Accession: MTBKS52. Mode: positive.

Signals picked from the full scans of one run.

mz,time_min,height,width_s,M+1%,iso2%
510.494,14.82,4.8e1,11,-,-
483.269,14.82,3.8e1,4,-,-
685.108,14.82,2.1e1,8,-,-
496.472,14.83,4.9e1,19,-,-
536.507,14.83,4.6e1,11,-,-
523.493,14.83,2.5e1,8,-,-
270.092,14.84,8.9e1,42,-,-
540.183,14.84,4.6e1,7,-,-
490.440,14.84,2.3e1,5,-,-
456.446,14.84,2.2e1,8,-,-
536.176,14.84,1.8e1,5,-,-
223.987,14.85,5.2e1,4,-,-
604.571,14.85,3.4e1,7,-,-
466.436,14.85,3.4e1,8,-,-
508.259,14.85,2.9e1,5,-,-
624.634,14.85,2.6e1,4,-,-
607.174,14.85,2.5e1,7,-,-
509.479,14.85,2.3e1,6,-,-
633.590,14.85,1.7e1,6,-,-
562.527,14.86,3.5e1,9,-,-
483.259,14.86,3.4e1,5,-,-
498.490,14.86,3.2e1,6,44,-
542.449,14.86,2.5e1,4,-,-
141.980,14.87,5.6e1,7,-,-
492.450,14.87,4.2e1,11,-,-
468.438,14.87,3.8e1,4,-,-
632.596,14.87,3.6e1,6,-,-
449.254,14.87,3.1e1,10,-,-
646.620,14.87,2.8e1,4,-,-
685.123,14.87,2.1e1,4,-,-
595.207,14.87,1.9e1,4,-,-
524.504,14.87,4.7e1,5,-,-
636.636,14.87,3.4e1,7,-,-
352.177,14.87,2.2e1,4,-,-
676.650,14.88,2.4e1,8,-,-
495.473,14.88,2.2e1,3,-,-
608.601,14.89,4.7e1,5,-,-
592.580,14.89,4.4e1,6,-,-
644.587,14.89,2.5e1,6,-,-
659.597,14.89,1.7e1,4,-,-
448.245,14.90,8.9e1,11,-,-
581.576,14.90,1.9e1,5,-,-
645.609,14.90,1.9e1,4,-,-
520.476,14.91,6.0e1,16,-,-
480.447,14.91,4.4e1,4,-,-
608.589,14.91,3.4e1,5,-,-
664.653,14.91,2.6e1,5,-,-
509.483,14.91,2.4e1,4,-,-
485.278,14.91,2.3e1,6,-,-
621.613,14.91,2.1e1,6,-,-
564.535,14.92,5.1e1,8,54,-
506.466,14.92,4.8e1,16,-,-
562.519,14.92,4.5e1,5,-,-
594.585,14.92,4.3e1,8,-,-
467.268,14.92,4.3e1,7,-,-
560.506,14.92,3.7e1,14,-,-
290.601,14.92,2.9e1,3,-,-
302.977,14.92,2.9e1,8,-,-
484.483,14.92,2.7e1,8,-,-
656.593,14.92,2.3e1,7,-,-
314.268,14.92,2.2e1,3,-,-
580.573,14.93,4.8e1,8,-,-
546.489,14.93,3.9e1,5,-,-
578.189,14.93,3.6e1,3,-,-
670.641,14.93,1.7e1,3,-,-
574.514,14.93,3.2e1,7,-,-
621.594,14.93,2.4e1,11,-,-
471.463,14.93,2.1e1,7,-,-
616.561,14.94,3.3e1,13,-,-
457.329,14.94,3.1e1,5,-,-
540.531,14.94,3.0e1,4,-,-
631.589,14.94,2.9e1,6,-,-
314.272,14.94,2.8e1,5,-,-
504.452,14.94,2.5e1,5,-,-
644.597,14.94,2.5e1,3,-,-
623.604,14.94,2.1e1,6,-,-
271.091,14.95,3.7e1,7,-,-
508.268,14.95,3.3e1,4,-,-
454.434,14.95,2.2e1,5,-,-
478.425,14.95,2.1e1,7,-,-
642.467,14.95,1.8e1,4,-,-
468.446,14.96,3.7e1,5,-,-
572.514,14.96,2.8e1,4,-,-
508.477,14.97,6.8e1,20,-,-
564.544,14.97,4.8e1,5,-,-
524.514,14.97,4.7e1,5,-,-
537.508,14.97,2.8e1,9,-,-
542.188,14.97,2.8e1,6,-,-
593.578,14.97,2.7e1,5,-,-
563.525,14.97,2.4e1,7,-,-
290.606,14.97,2.4e1,4,-,-
533.482,14.97,1.8e1,4,-,-
522.494,14.98,5.8e1,13,-,-
618.585,14.98,3.5e1,5,-,-
529.236,14.98,2.2e1,3,-,-
530.463,14.98,2.1e1,7,-,-
114.012,14.98,1.9e1,4,-,-
186.978,14.98,4.9e1,6,-,-
590.549,14.98,4.6e1,6,-,-
507.468,14.98,2.5e1,3,-,-
270.089,14.99,8.1e1,7,-,-
512.503,14.99,3.5e1,11,-,-
142.987,14.99,3.3e1,9,-,-
549.510,14.99,2.3e1,3,-,-
336.314,14.99,1.8e1,5,-,-
376.309,15.00,7.2e1,5,-,-
354.329,15.00,3.7e1,5,-,-
483.265,15.00,3.4e1,6,-,-
466.429,15.00,2.9e1,8,-,-
633.600,15.00,2.8e1,4,-,-
511.484,15.00,2.7e1,6,-,-
581.568,15.00,2.4e1,5,-,-
638.646,15.00,2.3e1,5,-,-
490.431,15.00,1.8e1,5,-,-
592.566,15.01,5.3e1,4,-,-
540.531,15.01,4.4e1,2,-,-
636.633,15.01,4.0e1,4,-,-
644.590,15.01,3.0e1,4,-,-
243.881,15.02,6.3e1,34,-,-
534.492,15.02,6.0e1,22,-,-
145.953,15.02,5.0e1,16,-,-
588.533,15.02,4.1e1,7,-,-
674.642,15.02,2.7e1,14,-,-
263.233,15.02,2.5e1,5,-,-
612.554,15.02,2.3e1,4,-,-
641.098,15.02,2.2e1,9,-,-
635.609,15.02,1.9e1,5,-,-
685.119,15.02,1.8e1,7,-,-
532.473,15.03,4.4e1,18,-,-
622.606,15.03,3.8e1,5,-,-
518.457,15.03,3.6e1,6,-,-
245.877,15.03,3.6e1,16,-,-
624.627,15.03,2.9e1,4,-,-
553.551,15.03,2.2e1,3,-,-
485.277,15.03,1.9e1,4,-,-
514.532,15.03,1.8e1,4,-,-
562.519,15.04,5.7e1,6,-,-
568.567,15.04,4.9e1,6,-,-
165.992,15.04,3.9e1,3,-,-
600.540,15.04,2.9e1,6,-,-
544.470,15.04,2.5e1,5,-,-
482.469,15.04,4.6e1,3,-,-
610.607,15.04,3.9e1,6,-,-
470.458,15.04,2.5e1,2,-,-
336.324,15.04,2.4e1,4,-,-
270.090,15.05,6.3e1,4,40,-
606.577,15.05,5.9e1,22,-,-
540.176,15.05,4.4e1,9,-,-
484.482,15.05,3.2e1,4,-,-
567.553,15.05,2.4e1,5,-,-
596.600,15.06,4.3e1,7,-,-
561.510,15.06,3.5e1,4,-,-
581.562,15.06,3.4e1,6,-,-
621.606,15.06,2.6e1,5,-,-
589.544,15.06,2.5e1,16,-,-
100.960,15.06,2.4e1,7,-,-
1021.437,15.06,1.9e1,17,-,-
112.516,15.07,8.3e1,49,-,-
243.880,15.07,6.5e1,9,-,-
608.593,15.07,5.8e1,9,-,-
606.588,15.07,5.3e1,18,-,-
145.956,15.07,5.2e1,6,-,-
413.308,15.07,4.9e1,8,-,-
574.527,15.07,4.6e1,11,-,-
480.445,15.07,3.7e1,9,-,-
457.349,15.07,2.4e1,3,-,-
628.558,15.07,2.3e1,4,-,-
609.606,15.07,2.3e1,5,-,-
554.554,15.08,5.1e1,6,-,-
618.585,15.08,5.0e1,6,-,-
492.440,15.08,4.1e1,5,-,-
497.477,15.08,3.1e1,9,-,-
670.619,15.08,2.6e1,7,-,-
623.624,15.08,2.4e1,5,-,-
559.506,15.08,1.9e1,8,-,-
541.185,15.09,9.0e1,25,-,-
592.571,15.09,5.2e1,3,-,-
987.497,15.09,5.1e1,31,-,-
509.486,15.09,3.7e1,4,-,-
627.150,15.09,2.8e1,10,-,-
453.782,15.09,2.2e1,11,-,-
692.683,15.09,1.9e1,5,-,-
140.993,15.10,8.4e1,36,-,-
578.182,15.10,3.9e1,4,-,-
554.426,15.10,3.1e1,6,-,-
607.159,15.10,2.9e1,4,-,-
658.615,15.10,2.9e1,3,-,-
521.221,15.10,2.2e1,6,-,-
312.255,15.10,2.0e1,3,-,-
556.463,15.10,1.9e1,5,-,-
552.537,15.11,6.7e1,23,-,-
546.489,15.11,5.2e1,4,-,-
604.562,15.11,4.7e1,23,-,-
610.621,15.11,3.8e1,4,-,-
291.263,15.11,3.4e1,4,-,-
485.273,15.11,2.9e1,6,-,-
558.491,15.11,2.7e1,7,-,-
559.374,15.11,2.5e1,8,-,-
536.510,15.12,7.2e1,9,-,-
529.241,15.12,4.4e1,10,-,-
582.595,15.12,4.2e1,5,-,-
470.467,15.12,2.5e1,4,-,-
182.960,15.13,7.3e1,21,-,-
186.977,15.13,5.8e1,21,-,-
494.462,15.13,5.6e1,17,-,-
560.509,15.13,5.3e1,8,-,-
563.520,15.13,3.2e1,4,-,-
662.654,15.13,3.1e1,6,-,-
511.482,15.13,3.0e1,3,-,-
433.223,15.13,2.8e1,11,-,-
1011.496,15.13,2.4e1,3,-,-
490.428,15.13,2.4e1,3,-,-
555.551,15.13,2.2e1,4,-,-
496.474,15.14,6.6e1,17,-,-
590.555,15.14,5.7e1,25,-,-
579.547,15.14,3.0e1,11,-,-
675.652,15.14,1.8e1,2,-,-
965.524,15.14,1.8e1,10,-,-
573.499,15.15,1.9e1,4,-,-
603.408,15.15,1.9e1,3,-,-
638.646,15.15,3.6e1,6,-,-
575.520,15.15,3.1e1,5,-,-
533.475,15.15,2.6e1,6,-,-
649.635,15.15,2.3e1,8,-,-
556.576,15.15,2.3e1,4,-,-
709.097,15.15,2.2e1,7,-,-
609.166,15.15,2.2e1,4,-,-
311.255,15.16,9.0e1,15,-,-
508.259,15.16,6.3e1,22,-,-
466.249,15.16,6.0e1,7,-,-
223.985,15.16,5.9e1,23,27,-
523.502,15.16,3.6e1,7,-,-
504.445,15.16,3.2e1,12,-,-
989.524,15.16,3.1e1,4,-,-
483.264,15.16,3.1e1,6,-,-
591.565,15.16,3.1e1,4,-,-
547.492,15.16,2.8e1,8,-,-
554.549,15.17,6.2e1,9,-,-
115.963,15.17,5.7e1,40,-,-
539.518,15.17,3.4e1,10,-,-
553.541,15.17,3.4e1,7,-,-
490.435,15.17,2.5e1,5,-,-
454.430,15.17,2.1e1,5,-,-
137.963,15.17,1.8e1,4,-,-
554.562,15.18,5.6e1,5,-,-
616.571,15.18,4.6e1,20,-,-
595.594,15.18,3.9e1,4,-,-
515.348,15.18,3.8e1,6,-,-
537.178,15.18,3.5e1,6,-,-
543.192,15.18,3.4e1,6,-,-
114.014,15.18,3.1e1,36,-,-
117.960,15.18,2.6e1,30,-,-
551.529,15.19,4.5e1,16,-,-
535.498,15.19,3.5e1,4,-,-
542.184,15.19,3.0e1,7,-,-
689.659,15.19,1.8e1,4,-,-
102.506,15.19,1.8e1,12,-,-
590.559,15.20,5.7e1,4,-,-
142.987,15.20,3.7e1,13,-,-
544.476,15.20,3.1e1,10,-,-
607.166,15.20,2.7e1,9,-,-
704.684,15.20,2.6e1,5,-,-
433.231,15.20,2.5e1,7,-,-
600.173,15.20,2.4e1,3,-,-
537.190,15.20,2.3e1,7,-,-
645.601,15.20,1.9e1,4,-,-
716.688,15.20,1.8e1,5,-,-
498.493,15.20,6.1e1,12,-,-
546.493,15.20,5.9e1,9,-,-
484.478,15.20,4.5e1,6,-,-
156.991,15.20,2.5e1,6,-,-
519.466,15.20,2.3e1,5,-,-
514.533,15.20,2.2e1,8,-,-
154.964,15.20,1.9e1,6,-,-
103.957,15.20,1.9e1,9,-,-
508.477,15.21,7.6e1,31,-,-
594.578,15.21,5.8e1,16,61,-
448.253,15.21,5.4e1,3,-,-
572.518,15.21,4.7e1,6,-,-
101.506,15.21,4.1e1,33,-,-
484.485,15.21,3.9e1,4,-,-
492.448,15.21,3.8e1,5,-,-
525.508,15.21,3.5e1,7,-,-
284.906,15.21,3.2e1,14,-,-
100.957,15.21,2.7e1,12,-,-
690.682,15.21,2.3e1,5,-,-
314.275,15.21,2.1e1,5,-,-
512.509,15.22,5.4e1,12,-,-
506.465,15.22,5.3e1,5,-,-
165.988,15.22,4.6e1,37,-,-
567.553,15.22,4.1e1,9,-,-
644.603,15.22,3.4e1,3,-,-
577.535,15.22,3.3e1,6,-,-
509.495,15.22,3.0e1,5,-,-
584.496,15.22,2.4e1,3,-,-
684.626,15.22,2.4e1,3,-,-
552.541,15.23,7.7e1,4,-,-
646.605,15.23,4.6e1,9,-,-
658.605,15.23,3.6e1,4,-,-
555.566,15.23,3.3e1,8,-,-
686.637,15.23,2.7e1,7,-,-
495.465,15.23,2.6e1,7,-,-
125.972,15.23,1.9e1,10,-,-
505.433,15.23,1.8e1,6,-,-
538.521,15.24,9.0e1,18,-,-
624.633,15.24,4.8e1,8,-,-
467.269,15.24,3.3e1,3,-,-
591.250,15.24,2.4e1,4,-,-
692.697,15.24,2.0e1,3,-,-
522.495,15.25,8.8e1,18,-,-
511.492,15.25,3.5e1,7,-,-
483.473,15.25,2.9e1,4,-,-
1011.503,15.25,2.7e1,4,-,-
449.257,15.25,2.7e1,7,-,-
478.435,15.25,2.4e1,10,-,-
665.657,15.25,2.4e1,3,-,-
499.502,15.25,2.3e1,5,-,-
600.533,15.26,3.6e1,4,-,-
639.641,15.26,2.5e1,3,-,-
668.147,15.26,1.9e1,5,-,-
629.577,15.26,1.8e1,4,-,-
570.469,15.26,1.8e1,4,-,-
578.559,15.26,7.6e1,11,-,-
580.567,15.26,7.4e1,11,-,-
535.487,15.26,3.3e1,10,-,-
110.017,15.26,3.0e1,21,-,-
603.559,15.26,2.7e1,5,-,-
143.066,15.26,2.5e1,9,-,-
662.643,15.27,4.4e1,10,-,-
563.525,15.27,4.3e1,9,-,-
688.667,15.27,3.1e1,3,-,-
541.542,15.27,2.6e1,4,-,-
583.586,15.27,2.5e1,6,-,-
668.588,15.27,2.4e1,5,-,-
709.110,15.27,2.0e1,4,-,-
450.384,15.27,1.9e1,4,-,-
519.461,15.27,1.9e1,3,-,-
671.612,15.27,1.7e1,4,-,-
576.539,15.28,7.0e1,10,-,-
511.501,15.28,4.2e1,3,-,-
676.657,15.28,3.5e1,3,-,-
578.182,15.28,3.4e1,4,-,-
605.584,15.28,3.4e1,9,-,-
621.591,15.28,3.0e1,4,-,-
533.479,15.28,2.8e1,5,-,-
615.557,15.28,2.6e1,7,-,-
569.572,15.28,2.6e1,4,-,-
182.960,15.29,8.1e1,19,-,-
523.500,15.29,4.0e1,8,-,-
518.473,15.29,3.6e1,5,-,-
470.459,15.29,2.7e1,6,-,-
611.626,15.29,2.3e1,4,-,-
140.991,15.30,8.7e1,7,-,-
594.587,15.30,6.9e1,8,-,-
622.602,15.30,6.6e1,4,-,-
610.613,15.30,5.9e1,10,-,-
595.232,15.30,4.6e1,3,-,-
468.451,15.30,4.6e1,11,-,-
630.586,15.30,4.4e1,23,-,-
101.008,15.30,4.2e1,23,-,-
565.540,15.30,4.0e1,10,-,-
649.612,15.30,3.0e1,4,-,-
541.195,15.31,7.6e1,8,-,-
528.240,15.31,5.1e1,7,-,-
660.631,15.31,4.5e1,14,-,-
597.592,15.31,2.9e1,5,-,-
513.513,15.31,2.6e1,12,-,-
663.657,15.31,2.5e1,6,-,-
529.245,15.31,6.3e1,3,-,-
433.233,15.31,3.1e1,5,-,-
1011.489,15.31,2.8e1,5,-,-
679.663,15.31,2.5e1,4,-,-
271.095,15.31,1.9e1,6,-,-
100.010,15.32,6.6e1,43,-,-
636.626,15.32,6.1e1,6,-,-
664.654,15.32,4.4e1,9,-,-
600.545,15.32,4.4e1,13,-,-
561.120,15.32,4.4e1,4,-,-
575.525,15.32,3.4e1,8,-,-
626.570,15.32,3.1e1,3,-,-
642.592,15.32,3.0e1,7,-,-
631.579,15.32,2.5e1,5,-,-
654.573,15.32,2.3e1,7,-,-
694.697,15.32,2.1e1,4,-,-
542.570,15.32,1.9e1,4,-,-
492.443,15.33,4.4e1,6,-,-
676.663,15.33,3.6e1,5,-,-
556.559,15.33,2.9e1,3,-,-
680.691,15.33,2.9e1,6,-,-
631.594,15.33,2.8e1,6,-,-
453.780,15.33,2.5e1,10,-,-
634.614,15.34,6.5e1,23,-,-
494.465,15.34,6.0e1,2,-,-
532.469,15.34,4.7e1,14,-,-
581.576,15.34,4.4e1,7,-,-
597.232,15.34,1.9e1,4,-,-
602.551,15.35,5.9e1,7,-,-
644.595,15.35,4.3e1,6,-,-
525.519,15.35,4.0e1,5,-,-
245.877,15.35,2.2e1,3,-,-
